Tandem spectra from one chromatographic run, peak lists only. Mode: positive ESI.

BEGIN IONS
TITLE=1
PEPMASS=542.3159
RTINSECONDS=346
184.0736 100
323.1455 15
423.2064 14
223.0941 13
441.2127 12
104.1119 11
266.1883 11
124.9996 10
141.0973 9
280.1706 9
223.0534 8
256.9093 8
159.1132 8
164.1150 8
END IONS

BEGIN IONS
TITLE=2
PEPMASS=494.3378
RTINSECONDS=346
184.0732 100
236.1492 40
312.2610 14
185.0756 13
202.1204 10
231.0829 10
371.8985 10
385.1444 10
265.1535 10
172.9372 10
314.1172 10
431.2922 10
125.0029 9
398.1215 9
END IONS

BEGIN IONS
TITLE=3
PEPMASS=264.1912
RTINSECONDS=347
142.0874 100
107.0869 36
91.0596 33
117.0705 21
105.0706 20
131.0840 17
135.0801 17
119.0882 15
149.0913 14
109.0642 13
145.0988 13
110.0735 13
111.0413 12
160.1138 12
END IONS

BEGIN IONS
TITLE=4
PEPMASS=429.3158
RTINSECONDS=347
152.1059 100
278.2248 21
251.2055 20
152.0633 20
107.0873 19
182.9420 19
123.1168 19
106.0785 19
280.0871 19
322.3822 19
274.8360 18
409.2172 16
189.0147 16
284.9846 16
END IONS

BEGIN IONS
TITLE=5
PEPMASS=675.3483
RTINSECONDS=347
675.3571 100
379.0713 21
401.1729 20
201.1284 19
336.2173 18
499.0768 18
672.9040 18
637.0398 17
549.3129 17
105.0684 16
567.1620 16
595.1068 16
328.6877 15
624.2851 15
END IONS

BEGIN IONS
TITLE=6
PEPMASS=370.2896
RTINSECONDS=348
99.0453 100
250.2475 21
228.9351 20
100.0496 19
229.0706 19
95.0852 18
311.1505 18
117.0716 17
229.9269 16
301.0978 16
243.1021 16
317.3137 16
109.1047 15
119.0806 15
END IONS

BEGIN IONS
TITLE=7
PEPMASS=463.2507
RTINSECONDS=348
463.2566 100
356.2054 47
274.1770 32
186.0542 21
212.0671 19
357.2087 17
172.0342 15
173.0444 13
188.9113 8
107.0890 8
293.2096 8
165.0359 8
386.2136 8
187.0613 7
END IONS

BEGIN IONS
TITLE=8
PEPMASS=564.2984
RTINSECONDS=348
505.2343 100
104.1075 33
506.2363 22
146.9796 12
381.2399 7
507.2314 5
221.1334 4
461.1928 4
512.2997 4
174.1320 4
266.1157 4
END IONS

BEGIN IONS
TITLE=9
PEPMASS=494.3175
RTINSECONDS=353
184.0725 100
104.1093 26
494.3245 19
405.2593 13
125.0010 12
173.0204 12
199.1485 11
261.1525 11
275.1026 10
123.9459 9
101.0338 9
435.1805 9
185.0738 9
223.9869 9
END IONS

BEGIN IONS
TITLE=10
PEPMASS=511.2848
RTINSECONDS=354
280.1715 100
224.1089 47
102.0686 21
112.0846 21
225.1010 21
158.9645 18
185.0473 17
373.1340 17
170.0982 17
483.3203 17
109.1019 16
267.9306 16
380.2413 16
476.8229 16
END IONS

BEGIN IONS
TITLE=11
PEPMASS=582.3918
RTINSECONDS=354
130.0862 100
564.3865 75
565.3962 37
364.2531 25
381.2005 21
261.1138 20
420.3257 18
291.1924 17
312.1931 17
275.1718 16
135.1144 16
155.0717 16
389.2314 16
358.2726 15
END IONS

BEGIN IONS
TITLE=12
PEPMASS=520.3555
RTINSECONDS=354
236.1474 100
463.2660 82
144.1007 76
281.1431 76
502.8707 76
439.2544 74
142.9335 69
403.2192 66
112.1099 65
356.2187 65
358.3065 65
311.2198 64
208.9415 62
294.0897 61
END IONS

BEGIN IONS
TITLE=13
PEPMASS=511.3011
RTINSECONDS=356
511.2974 100
280.1720 22
224.1080 12
509.2785 7
158.0703 6
378.2073 6
222.1117 6
360.2084 5
391.2530 5
185.0419 5
147.1245 5
285.2027 5
111.0800 5
243.0833 5
END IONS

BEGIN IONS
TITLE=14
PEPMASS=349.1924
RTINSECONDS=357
161.1352 100
185.1369 97
201.0915 97
200.9956 89
120.0866 86
211.1311 81
261.0694 79
105.0714 77
146.1003 77
165.1668 77
159.0251 76
136.9321 74
247.1683 74
273.1754 69
END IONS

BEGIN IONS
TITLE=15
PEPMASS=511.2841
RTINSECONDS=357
511.2887 100
280.1741 29
192.1894 17
109.1005 16
209.1117 15
346.1757 15
349.2522 15
399.2376 15
232.1534 15
200.1134 15
412.2662 15
123.0836 15
214.9160 15
226.9548 14
END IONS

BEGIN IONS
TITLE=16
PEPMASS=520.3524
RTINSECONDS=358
236.1463 100
184.0739 94
95.0857 42
396.0506 36
236.1689 35
117.0658 33
415.2904 33
144.1009 33
209.0915 32
502.3540 30
125.0008 28
432.2426 28
95.0152 27
421.2368 27
END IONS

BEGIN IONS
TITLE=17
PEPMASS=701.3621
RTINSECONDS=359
221.1547 100
340.1404 83
528.9985 82
181.1187 78
521.9318 76
669.3098 74
453.9756 73
186.0804 72
226.9457 71
261.9511 69
107.9725 68
416.9629 65
217.1655 63
399.1897 62
END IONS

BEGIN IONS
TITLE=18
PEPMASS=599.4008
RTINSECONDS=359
507.3474 100
221.1531 96
599.4047 79
508.3521 44
165.0897 43
203.1410 42
207.1373 37
157.1000 35
163.1102 34
222.1570 33
159.1172 31
286.1894 31
167.1061 30
151.0729 29
END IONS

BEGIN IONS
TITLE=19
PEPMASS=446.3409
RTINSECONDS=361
236.1478 100
428.3311 29
132.0643 15
429.3363 13
269.0686 12
443.3179 11
218.1339 11
313.1572 10
237.1514 10
272.1789 10
238.1558 10
217.0887 9
337.2095 9
189.1240 9
END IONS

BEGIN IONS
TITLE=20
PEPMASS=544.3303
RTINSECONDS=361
184.0723 100
104.1101 14
185.0931 10
361.2773 10
526.3438 9
468.3389 9
124.9973 8
185.0731 8
186.0936 8
258.1043 7
200.9443 7
462.4180 7
292.9030 7
340.1689 7
END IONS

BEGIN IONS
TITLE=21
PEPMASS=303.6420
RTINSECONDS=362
212.2370 100
184.0733 29
91.0551 25
136.1109 15
240.1050 15
158.0374 14
95.0907 13
131.0166 13
260.1530 13
265.0973 13
276.0440 13
117.0691 12
237.1462 12
166.0730 12
END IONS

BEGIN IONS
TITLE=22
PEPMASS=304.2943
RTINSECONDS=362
212.2355 100
91.0548 64
136.9298 14
145.9604 11
213.2425 10
192.9594 10
124.9960 9
105.1129 9
135.1143 8
171.1171 8
135.0148 8
149.0907 8
154.9411 8
155.9899 8
END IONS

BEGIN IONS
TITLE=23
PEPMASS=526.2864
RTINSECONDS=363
481.2320 100
385.2738 87
354.2788 41
120.9693 38
199.1511 37
119.0840 36
171.1107 36
155.0057 35
158.9619 34
386.2761 32
482.2364 31
168.0742 28
107.0828 27
159.1158 27
END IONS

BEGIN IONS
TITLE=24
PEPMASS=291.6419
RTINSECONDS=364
258.0366 100
104.1081 99
180.9550 86
184.0710 78
192.9557 78
210.9618 73
228.9787 72
198.9688 68
124.9969 63
112.9896 60
240.1054 54
167.0389 50
269.1438 46
109.1023 45
END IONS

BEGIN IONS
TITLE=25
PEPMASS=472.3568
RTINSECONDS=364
472.3626 100
236.1478 19
141.0542 10
144.0966 10
311.2601 9
299.2572 7
124.1210 6
173.0230 6
291.1483 6
305.1719 6
167.0415 6
300.2584 6
130.0821 6
164.1526 6
END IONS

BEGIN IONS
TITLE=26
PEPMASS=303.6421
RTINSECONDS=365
184.0742 100
212.2353 47
161.1295 30
228.9826 28
112.9899 28
131.0870 23
258.0437 22
124.9990 22
210.9645 21
207.9996 21
240.0983 21
198.9768 20
149.0322 19
129.0692 19
END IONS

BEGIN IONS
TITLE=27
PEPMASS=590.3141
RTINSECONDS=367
531.2473 100
104.1062 58
532.2515 43
533.2562 32
551.2844 26
107.9720 24
516.7044 23
133.1020 23
487.2363 23
385.2633 22
297.0930 21
527.2670 21
173.0957 21
215.0170 21
END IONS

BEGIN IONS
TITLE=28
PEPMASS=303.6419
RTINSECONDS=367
212.2321 100
171.1193 80
301.2058 68
121.1016 68
233.1142 42
224.1023 41
167.0383 41
112.9900 40
189.0422 40
214.0812 38
217.0764 38
116.0761 37
138.0024 37
244.9224 37
END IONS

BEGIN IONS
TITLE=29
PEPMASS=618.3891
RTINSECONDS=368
618.3976 100
418.2443 12
556.4012 12
427.3164 10
447.2578 9
575.4163 9
300.1902 8
557.4031 8
130.0887 8
152.0660 8
347.1859 7
351.2510 7
303.1686 7
487.2960 7
END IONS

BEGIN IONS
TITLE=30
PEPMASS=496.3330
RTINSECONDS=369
184.0715 100
185.0777 16
454.2128 14
236.1506 13
217.1031 13
407.2813 12
125.0036 10
271.0306 10
313.2680 10
118.0521 9
184.1059 9
139.1482 9
151.1461 8
202.1335 8
END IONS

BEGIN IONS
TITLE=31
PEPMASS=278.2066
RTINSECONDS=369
107.0855 100
131.0025 50
147.0756 49
156.1026 46
119.0854 31
105.0704 29
111.0440 27
215.1028 27
93.0709 25
145.1064 23
231.0953 23
91.0552 21
107.0478 20
116.9893 20
END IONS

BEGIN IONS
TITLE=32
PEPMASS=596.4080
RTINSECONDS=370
130.0871 100
578.4034 93
579.4000 75
378.2675 36
131.0886 32
275.1651 31
331.1915 25
289.1524 21
134.1052 20
157.0805 19
580.4081 19
233.0845 18
125.0951 17
280.9092 17
END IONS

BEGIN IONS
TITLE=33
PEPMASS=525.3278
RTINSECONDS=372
225.1112 100
522.3840 89
523.3890 85
164.9210 81
294.1858 80
469.2640 79
256.9179 60
412.3098 57
266.1919 55
504.3714 54
291.1958 52
136.1133 50
109.1023 50
184.0711 50
END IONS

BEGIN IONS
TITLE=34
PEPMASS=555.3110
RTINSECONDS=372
289.1523 100
184.0705 46
233.0865 24
291.1993 23
307.1667 18
195.0003 15
142.0889 15
184.8413 14
263.0791 13
350.9120 13
121.1007 13
181.0218 12
304.1399 12
175.1077 12
END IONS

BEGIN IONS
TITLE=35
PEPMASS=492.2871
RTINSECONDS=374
432.2735 100
184.0753 55
372.2505 49
433.2785 35
104.1076 35
322.2737 30
118.0868 27
407.2820 18
350.2735 18
304.2652 18
374.2500 16
373.2584 14
233.1870 13
390.2685 13
END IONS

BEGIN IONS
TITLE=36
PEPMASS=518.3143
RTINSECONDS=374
459.2469 100
104.1065 37
146.9798 24
460.2507 21
313.2748 19
314.2751 10
461.2551 7
457.2668 7
458.2638 7
148.1254 6
147.1194 5
194.1142 5
195.1026 5
460.3196 5
END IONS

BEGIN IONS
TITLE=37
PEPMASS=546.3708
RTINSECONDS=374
184.0723 100
441.2954 55
104.1065 25
349.2731 18
413.1834 15
330.0559 14
385.2699 14
407.2901 13
442.3088 13
141.0519 12
147.1146 12
93.0717 12
130.1026 12
151.1172 12
END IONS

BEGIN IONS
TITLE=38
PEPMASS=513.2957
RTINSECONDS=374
398.2278 100
249.1054 95
314.2750 85
239.2290 82
250.0392 82
510.3864 82
110.8471 81
137.0997 81
90.9755 80
189.1251 80
217.0508 77
499.2803 77
399.2211 75
255.0935 73
END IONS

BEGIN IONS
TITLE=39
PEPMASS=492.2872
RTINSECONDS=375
490.3462 100
489.3420 79
407.2805 36
104.1088 31
432.2746 31
184.0768 28
372.2548 25
220.9324 21
308.6907 19
415.2620 18
315.1546 16
158.0803 16
288.9255 16
387.1697 15
END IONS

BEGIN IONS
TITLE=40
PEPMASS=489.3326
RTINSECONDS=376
330.1540 100
128.9612 96
451.2829 89
121.0738 88
412.1979 84
156.0351 81
432.2811 81
419.0790 80
250.0333 79
279.1551 79
486.3232 79
337.1812 76
359.1517 76
405.2048 76
END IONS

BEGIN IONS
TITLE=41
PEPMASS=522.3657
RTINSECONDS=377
184.0714 100
124.9993 13
339.2908 10
236.1427 9
447.1856 7
263.1243 7
123.1230 7
213.0028 7
192.0675 7
190.9768 6
497.1651 6
520.3374 6
516.3213 6
438.2370 6
END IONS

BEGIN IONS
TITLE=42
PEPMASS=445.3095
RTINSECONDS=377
445.3128 100
223.0316 13
184.0899 12
285.0978 11
197.0782 11
293.1551 10
303.1828 10
223.1446 10
358.1330 10
301.1037 10
387.3605 10
332.2030 9
183.1649 9
185.1093 9
END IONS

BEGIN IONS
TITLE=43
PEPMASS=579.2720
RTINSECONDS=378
353.2659 100
522.2686 39
521.2646 36
341.0444 23
419.2853 17
401.0556 17
513.3135 17
354.2676 16
443.2673 15
485.2072 14
495.2186 14
249.0389 13
293.1515 13
283.2055 13
END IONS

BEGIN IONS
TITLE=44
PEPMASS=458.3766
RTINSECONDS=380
184.0742 100
123.0438 65
156.0376 60
174.0221 60
272.2156 59
301.6952 59
256.9093 58
176.9917 55
384.1523 55
115.0864 54
218.1373 52
305.1689 50
403.1760 50
347.2947 49
END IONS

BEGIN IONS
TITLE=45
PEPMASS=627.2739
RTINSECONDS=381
539.2671 100
627.2820 96
609.2726 81
610.2733 50
538.2585 41
540.2706 24
536.2271 16
533.2590 15
534.2684 13
592.2756 11
565.2852 10
566.2833 8
477.2627 8
239.1030 8
END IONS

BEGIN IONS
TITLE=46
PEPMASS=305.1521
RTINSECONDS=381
184.0687 100
243.1206 94
158.0352 74
236.1117 67
234.0735 63
124.9963 62
245.0794 61
251.1610 61
215.1785 60
246.1242 58
218.0550 57
201.1225 56
160.0858 55
244.1020 55
END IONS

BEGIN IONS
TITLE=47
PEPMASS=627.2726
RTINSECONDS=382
609.2680 100
539.2635 65
538.2577 59
197.1232 25
537.2478 24
536.2440 23
610.2659 22
602.2589 20
418.6750 19
625.3776 18
425.3268 18
465.3548 18
335.2210 17
406.2184 17
END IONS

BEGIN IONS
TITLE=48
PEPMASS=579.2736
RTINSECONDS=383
353.2675 100
354.2699 26
230.9942 14
249.0034 11
341.0513 7
481.3224 7
212.9829 5
355.2615 5
END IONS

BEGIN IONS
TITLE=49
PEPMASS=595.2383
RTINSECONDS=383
595.2457 100
387.2440 30
300.9865 23
577.2339 23
558.3769 20
246.9524 19
146.9852 17
561.4976 16
327.1989 14
326.1161 14
324.8917 13
577.4072 13
293.1389 13
392.3166 13
END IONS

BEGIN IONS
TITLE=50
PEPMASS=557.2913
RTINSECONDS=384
313.2737 100
239.2355 77
555.3672 51
314.2778 40
240.2392 21
104.1120 15
257.2466 13
315.2865 13
275.2516 12
221.2271 12
137.1303 12
123.1176 12
337.1570 11
109.1032 11
END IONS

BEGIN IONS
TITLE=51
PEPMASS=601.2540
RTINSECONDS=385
351.7294 100
599.3912 94
555.3088 92
342.8984 89
422.8799 89
157.1057 88
299.1835 88
343.0331 84
353.2053 83
371.1723 83
125.0029 81
137.0959 80
216.9189 80
219.1759 80
END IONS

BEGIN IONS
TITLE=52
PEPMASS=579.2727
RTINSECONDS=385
353.2635 100
354.2692 36
149.0229 21
579.2742 20
146.9727 19
341.0498 19
230.9903 18
104.1054 17
481.3187 16
249.0073 15
277.1564 12
335.2428 12
245.1414 11
279.0449 11
END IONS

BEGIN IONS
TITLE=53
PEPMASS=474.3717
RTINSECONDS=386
474.3762 100
236.1486 14
237.1541 5
369.1345 4
405.1693 4
142.9393 3
122.1025 3
239.2459 3
437.3243 3
107.0848 3
121.1018 3
320.1869 3
265.0743 3
417.2866 3
END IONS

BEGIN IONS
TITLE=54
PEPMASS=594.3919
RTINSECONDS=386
130.0856 100
558.3787 94
429.3017 31
385.3079 27
560.3784 25
420.2385 24
514.3860 23
559.3817 23
184.0729 22
576.3864 20
247.1665 16
130.0471 15
330.1419 15
291.1604 14
END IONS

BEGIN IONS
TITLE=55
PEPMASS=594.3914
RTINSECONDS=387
130.0862 100
558.3786 87
559.3809 29
385.3094 28
429.2995 26
420.2392 22
514.3920 21
576.3892 19
535.2794 19
104.1075 17
291.1574 16
411.2805 15
259.2063 14
147.1182 13
END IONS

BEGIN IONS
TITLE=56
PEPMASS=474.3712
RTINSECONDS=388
236.1480 100
206.0627 24
456.3711 21
405.1594 21
412.3736 20
205.0585 18
237.1563 16
305.1854 13
457.3772 13
472.3498 13
253.1577 12
278.1176 12
321.1243 12
337.1947 12
END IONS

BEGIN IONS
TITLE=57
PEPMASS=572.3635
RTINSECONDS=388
184.0722 100
104.1069 31
554.3506 14
186.0772 13
258.1133 12
527.3091 10
173.0202 10
226.9541 10
535.2405 10
483.3181 10
125.0607 9
107.0910 9
145.1008 9
147.0806 9
END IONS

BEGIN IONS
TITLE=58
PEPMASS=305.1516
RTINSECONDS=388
237.1172 100
253.1292 71
182.0901 60
212.2395 45
231.1314 42
105.0720 42
105.1149 40
110.9748 40
162.9511 40
234.9811 40
267.1393 39
93.0677 38
155.0839 37
259.1747 37
END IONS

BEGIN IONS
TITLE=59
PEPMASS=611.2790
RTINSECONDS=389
611.2863 100
538.2597 20
565.2900 18
567.2918 16
568.3011 13
277.1864 11
133.1072 10
326.1698 9
539.2597 9
315.2426 9
213.1630 9
551.2689 9
288.8508 8
580.2749 8
END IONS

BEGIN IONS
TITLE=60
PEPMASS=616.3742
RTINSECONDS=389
616.3831 100
350.2345 17
219.1318 11
262.9150 11
554.4153 11
247.1337 11
433.3105 11
447.2622 10
572.2582 10
487.3133 10
588.2991 10
123.0768 10
221.1487 10
285.2361 10
END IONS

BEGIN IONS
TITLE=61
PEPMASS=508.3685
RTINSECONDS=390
184.0729 100
104.1069 76
195.0013 43
176.9905 23
258.1080 22
269.0397 20
313.2737 18
117.8544 16
434.3841 15
448.2140 14
333.1075 14
423.2691 14
492.3519 14
441.2552 13
END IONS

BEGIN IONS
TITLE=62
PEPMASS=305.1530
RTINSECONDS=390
305.1568 100
187.1107 18
109.1004 17
145.0998 12
91.0553 11
253.1293 11
259.0536 11
155.0793 11
198.9185 11
267.1334 11
161.1375 11
117.0758 11
177.0888 11
121.0956 10
END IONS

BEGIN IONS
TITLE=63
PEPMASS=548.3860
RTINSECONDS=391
184.0724 100
548.3903 58
104.1077 38
185.0759 24
236.1484 23
453.2672 17
99.0236 16
330.9025 16
157.0783 16
106.1172 15
195.0053 15
513.3506 15
531.3717 15
366.8790 14
END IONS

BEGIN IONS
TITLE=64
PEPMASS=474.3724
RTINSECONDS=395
236.1473 100
474.3782 78
456.3663 19
237.1539 12
458.3694 8
457.3751 8
412.3752 7
145.1037 7
361.2602 6
360.2488 6
395.8566 5
448.9604 5
279.2315 5
213.1341 5
END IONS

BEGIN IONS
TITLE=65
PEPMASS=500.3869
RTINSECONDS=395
236.1513 100
318.6656 71
371.1575 68
353.1609 64
142.0750 63
173.0757 57
428.3031 56
357.2381 54
409.2899 54
419.1725 54
210.9634 53
249.1371 53
252.2694 53
218.1373 52
END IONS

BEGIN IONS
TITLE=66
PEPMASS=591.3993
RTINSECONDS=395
591.4079 100
558.3826 26
130.0828 19
420.2484 12
429.2993 11
249.1120 9
408.1868 9
131.0853 8
223.1511 8
430.3042 8
178.1233 8
453.1915 7
535.2790 7
478.8452 7
END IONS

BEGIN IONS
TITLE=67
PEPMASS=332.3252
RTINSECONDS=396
240.2675 100
91.0546 92
241.2673 60
305.0772 28
128.9633 25
171.1149 18
206.0692 18
251.0916 18
224.1093 17
263.1603 17
95.0908 17
243.1793 16
105.0682 16
170.1010 16
END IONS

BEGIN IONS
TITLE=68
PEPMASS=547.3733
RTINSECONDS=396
545.2936 100
383.1931 97
291.1826 96
184.0712 93
295.2414 90
545.3358 90
349.2333 88
114.0847 85
236.1501 85
245.1073 85
331.2177 85
105.0743 84
343.2267 82
413.1675 82
END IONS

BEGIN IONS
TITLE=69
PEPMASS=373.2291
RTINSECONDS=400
371.2787 100
119.0847 41
113.0793 21
371.1639 20
283.2563 19
343.1713 18
111.0799 17
164.0816 17
275.0467 17
121.0987 17
166.0733 17
231.9134 16
213.1666 16
343.0644 16
END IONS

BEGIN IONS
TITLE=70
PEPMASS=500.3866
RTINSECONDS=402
236.1487 100
482.3818 21
483.3907 17
218.1400 12
169.0436 8
262.9955 8
144.0984 8
497.2013 8
145.1104 7
365.1503 7
177.0490 7
299.6795 7
232.9298 7
113.0020 7
END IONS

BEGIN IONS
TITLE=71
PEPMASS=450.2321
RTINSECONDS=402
450.2349 100
419.1720 25
366.1436 22
413.2401 21
290.2018 20
277.1962 20
373.1689 19
383.1500 18
437.2050 18
223.1241 18
427.2294 17
289.6799 17
191.0018 16
207.0301 16
END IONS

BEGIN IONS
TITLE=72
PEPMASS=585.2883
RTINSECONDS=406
315.1335 100
316.1343 31
317.1367 14
390.0992 9
221.1925 8
411.2916 8
289.1488 8
313.1207 8
445.2683 8
582.3994 8
280.9593 7
477.3180 7
545.2694 7
235.1215 7
END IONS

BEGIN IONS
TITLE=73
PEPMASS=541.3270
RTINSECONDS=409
541.3309 100
232.9967 24
198.9689 15
341.2127 11
156.9636 11
144.9813 10
200.9516 10
270.3109 10
321.1178 10
339.2267 10
501.1187 10
185.0484 10
311.1498 10
239.0967 10
END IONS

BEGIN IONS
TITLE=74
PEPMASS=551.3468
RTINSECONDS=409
549.2191 100
549.2545 57
237.1612 46
467.2198 41
314.0951 40
229.1575 39
184.0720 38
203.9859 37
244.0707 37
270.2995 37
236.1441 36
361.2210 35
360.1891 34
221.1426 34
END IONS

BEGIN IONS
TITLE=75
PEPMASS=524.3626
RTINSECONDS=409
184.0727 100
341.2992 36
104.1091 31
125.0029 26
258.1048 25
373.1536 24
482.3280 19
342.3182 18
116.0679 17
173.0729 17
465.1274 17
289.2195 17
454.0515 17
467.3104 17
END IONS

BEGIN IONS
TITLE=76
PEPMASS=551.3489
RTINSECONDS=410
551.3553 100
184.0719 18
374.3036 6
337.2279 6
269.0720 6
124.9995 5
173.0832 5
290.1778 5
121.0976 5
254.0771 5
361.1904 5
437.2961 5
549.2175 5
184.0944 5
END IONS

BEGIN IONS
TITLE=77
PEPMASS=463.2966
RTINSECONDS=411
463.3027 100
294.3082 14
219.9129 11
314.8995 11
194.9292 10
391.2168 9
461.2873 9
159.0900 9
283.1934 9
205.1499 8
347.1717 8
95.0480 8
289.2577 7
320.1766 7
END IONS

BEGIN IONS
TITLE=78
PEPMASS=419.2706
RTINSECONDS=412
419.2768 100
293.1328 13
145.0435 8
100.1158 8
145.1018 7
155.0718 7
98.0536 7
142.0551 7
157.0433 7
221.1455 7
197.0812 7
262.8922 7
251.0882 7
223.1359 6
END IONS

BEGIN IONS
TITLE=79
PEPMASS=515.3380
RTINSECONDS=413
388.2467 100
389.2509 21
390.2544 8
276.1984 7
385.2846 7
175.0740 5
388.3198 5
177.0202 5
435.1525 4
90.9852 4
157.1235 4
455.2957 4
173.0758 4
END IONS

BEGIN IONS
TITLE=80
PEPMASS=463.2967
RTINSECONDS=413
294.3123 100
265.1953 64
233.1563 55
185.0747 54
338.1614 54
243.1250 52
168.1413 51
200.9618 50
262.9229 50
203.1032 49
337.1631 49
306.1121 48
149.0961 46
109.0714 44
END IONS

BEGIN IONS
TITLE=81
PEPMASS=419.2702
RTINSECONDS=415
419.2758 100
293.1353 14
171.0655 12
283.2734 9
194.1061 9
361.1777 9
335.1808 8
336.1914 8
136.1136 8
295.0946 8
155.0695 8
269.1737 7
152.1049 7
250.2158 7
END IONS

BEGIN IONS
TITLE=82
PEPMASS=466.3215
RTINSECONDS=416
294.3129 100
312.3281 40
464.3032 40
155.0139 19
392.2930 19
295.3159 17
198.0517 17
121.0625 16
98.9898 16
245.9894 16
189.1549 15
161.1044 15
99.0413 13
123.0810 13
END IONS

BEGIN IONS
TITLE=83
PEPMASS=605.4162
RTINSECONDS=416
605.4235 100
305.6934 11
319.2974 11
158.9594 10
315.1254 10
318.3024 10
358.1631 9
304.1538 9
290.1200 9
369.2236 9
407.1529 9
577.2239 9
486.0803 9
431.2489 8
END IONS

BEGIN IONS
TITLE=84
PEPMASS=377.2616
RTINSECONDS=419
131.0858 100
145.1024 57
267.2079 56
133.1005 53
171.1178 41
161.1341 40
123.1179 39
159.1161 39
187.1454 39
173.1289 39
117.0686 37
119.0958 32
107.0871 31
132.0891 29
END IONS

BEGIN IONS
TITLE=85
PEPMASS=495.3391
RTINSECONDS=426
495.3446 100
103.0546 21
297.2357 21
175.1453 21
267.1894 21
189.1010 20
239.1435 20
150.1284 19
327.2406 19
191.0189 19
429.2563 19
171.0705 18
420.2864 18
453.3364 18
END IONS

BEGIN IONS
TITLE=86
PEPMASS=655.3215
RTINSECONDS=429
318.2411 100
521.1802 91
599.2460 82
652.4956 80
525.0538 74
598.3629 73
233.0964 68
279.9191 68
335.2204 67
597.3555 64
522.2120 63
553.7929 63
563.1901 63
262.9240 62
END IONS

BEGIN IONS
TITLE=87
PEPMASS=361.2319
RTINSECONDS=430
315.1642 100
158.9612 21
251.1293 16
206.1120 16
130.0777 15
252.0985 14
317.1749 14
345.2095 14
110.9645 13
119.0543 13
161.1047 13
90.9794 13
221.0450 13
172.0925 13
END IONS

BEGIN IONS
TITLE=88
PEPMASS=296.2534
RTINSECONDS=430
142.0839 100
159.0901 13
107.0471 12
135.0798 12
145.9799 12
150.1280 12
118.0662 12
252.0416 12
124.9940 12
158.9245 12
121.0999 11
143.0917 11
116.1087 11
243.0923 10
END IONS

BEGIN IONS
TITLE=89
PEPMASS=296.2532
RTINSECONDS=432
142.0848 100
121.1011 13
143.0881 13
125.0582 9
158.9341 6
158.9617 6
201.0569 6
124.0720 5
139.0743 5
140.0747 5
279.1440 5
163.1467 5
166.1267 5
296.2564 5
END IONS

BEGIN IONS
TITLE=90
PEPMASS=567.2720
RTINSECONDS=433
354.9834 100
226.9441 84
131.0893 54
549.1937 54
147.1118 52
208.1048 51
143.0821 50
505.2639 48
243.0979 47
414.1944 47
426.2334 47
158.0822 46
289.1578 46
385.3298 46
END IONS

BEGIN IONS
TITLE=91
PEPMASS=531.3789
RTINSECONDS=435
497.3436 100
299.1459 99
303.1626 96
295.1149 91
408.1302 91
353.2953 90
447.1655 90
277.1335 87
474.2413 86
343.1899 83
124.9963 81
329.1672 81
107.9642 77
393.3025 77
END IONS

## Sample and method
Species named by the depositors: Scleractinia
Mass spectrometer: maXis
Preparation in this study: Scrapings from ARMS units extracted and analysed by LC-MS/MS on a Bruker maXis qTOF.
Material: ARMS unit scrapings
Method: maXis qTOF LC-MS
Setting: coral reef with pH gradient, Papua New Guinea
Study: Papua New Guinea pH gradient ARMS
